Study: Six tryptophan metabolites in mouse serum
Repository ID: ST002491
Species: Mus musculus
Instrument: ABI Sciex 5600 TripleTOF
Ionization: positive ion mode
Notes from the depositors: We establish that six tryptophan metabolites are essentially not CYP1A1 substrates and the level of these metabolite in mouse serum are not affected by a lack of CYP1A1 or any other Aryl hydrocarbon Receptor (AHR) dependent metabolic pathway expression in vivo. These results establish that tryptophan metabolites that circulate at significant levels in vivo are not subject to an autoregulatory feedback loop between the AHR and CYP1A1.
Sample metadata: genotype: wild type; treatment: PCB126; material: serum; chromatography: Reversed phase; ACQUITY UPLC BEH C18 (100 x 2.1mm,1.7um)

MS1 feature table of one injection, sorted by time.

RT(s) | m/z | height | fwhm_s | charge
1074 | 188.648 | 4.3e2 | 19 | -
1074 | 543.393 | 4.2e2 | 24 | -
1074 | 141.958 | 3.6e2 | 52 | -
1074 | 116.071 | 3.6e2 | 59 | -
1074 | 614.410 | 3.6e2 | 36 | -
1074 | 84.959 | 2.9e2 | 14 | -
1076 | 341.352 | 1.9e3 | 17 | 1
1076 | 467.320 | 8.4e2 | 124 | -
1076 | 410.277 | 6.4e2 | 71 | -
1076 | 243.884 | 6.2e2 | 29 | -
1076 | 184.985 | 5.4e2 | 48 | -
1076 | 355.284 | 4.4e2 | 17 | -
1079 | 343.174 | 8.2e2 | 14 | -
1079 | 368.340 | 8.1e2 | 38 | -
1079 | 847.551 | 7.4e2 | 19 | -
1079 | 412.290 | 7.0e2 | 43 | -
1079 | 483.350 | 7.0e2 | 21 | -
1079 | 186.222 | 5.9e2 | 55 | -
1079 | 382.244 | 5.2e2 | 31 | -
1079 | 485.239 | 4.9e2 | 17 | -
1079 | 98.000 | 4.5e2 | 43 | -
1079 | 150.128 | 4.3e2 | 69 | -
1079 | 128.960 | 4.2e2 | 93 | -
1079 | 308.206 | 3.1e2 | 12 | -
1081 | 376.320 | 1.4e3 | 24 | -
1081 | 705.480 | 1.2e3 | 10 | -
1081 | 848.567 | 7.3e2 | 26 | -
1081 | 620.287 | 6.7e2 | 38 | -
1081 | 556.376 | 5.7e2 | 17 | -
1081 | 563.443 | 5.7e2 | 67 | -
1081 | 284.296 | 4.1e2 | 14 | -
1081 | 316.180 | 4.1e2 | 12 | -
1081 | 123.098 | 3.5e2 | 40 | -
1083 | 459.251 | 9.2e2 | 19 | -
1083 | 338.219 | 6.7e2 | 154 | -
1083 | 329.158 | 6.6e2 | 88 | -
1083 | 319.162 | 6.2e2 | 24 | -
1083 | 348.202 | 6.2e2 | 14 | -
1083 | 287.147 | 4.2e2 | 17 | -
1083 | 90.507 | 3.9e2 | 126 | -
